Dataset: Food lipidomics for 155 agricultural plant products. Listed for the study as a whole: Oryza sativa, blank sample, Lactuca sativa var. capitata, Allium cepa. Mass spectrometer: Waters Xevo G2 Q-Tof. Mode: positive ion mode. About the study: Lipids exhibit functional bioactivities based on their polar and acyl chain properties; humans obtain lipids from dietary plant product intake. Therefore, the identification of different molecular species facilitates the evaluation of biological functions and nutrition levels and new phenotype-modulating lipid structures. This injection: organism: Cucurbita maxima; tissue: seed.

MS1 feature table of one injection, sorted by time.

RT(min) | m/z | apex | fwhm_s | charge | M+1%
11.56 | 237.1703 | 4.5e2 | 2 | - | -
11.56 | 130.0492 | 2.9e2 | 5 | - | -
11.56 | 1186.0834 | 2.5e2 | 3 | - | -
11.56 | 211.1707 | 2.3e2 | 3 | - | -
11.57 | 977.9162 | 1.6e3 | 2 | 1 | 40
11.57 | 151.0957 | 1.1e3 | 3 | - | -
11.57 | 1005.9449 | 7.5e2 | 2 | - | -
11.57 | 810.7535 | 7.3e2 | 5 | - | -
11.57 | 834.7552 | 6.9e2 | 5 | - | -
11.57 | 783.7099 | 5.8e2 | 1 | - | -
11.57 | 127.1116 | 5.0e2 | 1 | - | -
11.57 | 905.8466 | 3.9e2 | 5 | - | -
11.57 | 1047.9226 | 3.7e2 | 3 | - | -
11.57 | 156.1146 | 3.6e2 | 1 | - | -
11.57 | 449.3635 | 2.3e2 | 3 | - | -
11.57 | 157.0849 | 2.0e2 | 3 | - | -
11.57 | 896.7655 | 7.5e2 | 15 | - | -
11.57 | 518.2999 | 7.3e2 | 1 | - | -
11.57 | 988.9182 | 4.9e2 | 2 | - | -
11.57 | 163.1270 | 4.4e2 | 2 | - | -
11.57 | 890.8114 | 4.0e2 | 4 | - | -
11.58 | 900.7798 | 1.7e3 | 2 | 1 | 48
11.58 | 449.3369 | 1.0e3 | 6 | - | -
11.58 | 903.8130 | 7.8e2 | 7 | - | -
11.58 | 151.0986 | 6.6e2 | 3 | - | -
11.58 | 689.4771 | 6.1e2 | 3 | - | -
11.58 | 768.6984 | 5.9e2 | 6 | - | -
11.58 | 422.3217 | 5.7e2 | 2 | - | -
11.58 | 477.3672 | 5.5e2 | 2 | - | -
11.58 | 766.6606 | 4.2e2 | 2 | - | -
11.58 | 155.1086 | 3.1e2 | 7 | - | -
11.58 | 400.3510 | 2.9e2 | 5 | - | -
11.58 | 598.5398 | 2.2e2 | 3 | - | -
11.58 | 188.9573 | 1.8e3 | 21 | - | -
11.58 | 226.1791 | 5.2e2 | 5 | - | -
11.58 | 978.9661 | 2.7e2 | 2 | - | -
11.59 | 1007.8933 | 1.0e3 | 8 | - | -
11.59 | 1044.9640 | 9.0e2 | 6 | - | -
11.59 | 1045.9051 | 7.4e2 | 6 | - | -
11.59 | 1083.0064 | 6.7e2 | 2 | - | -
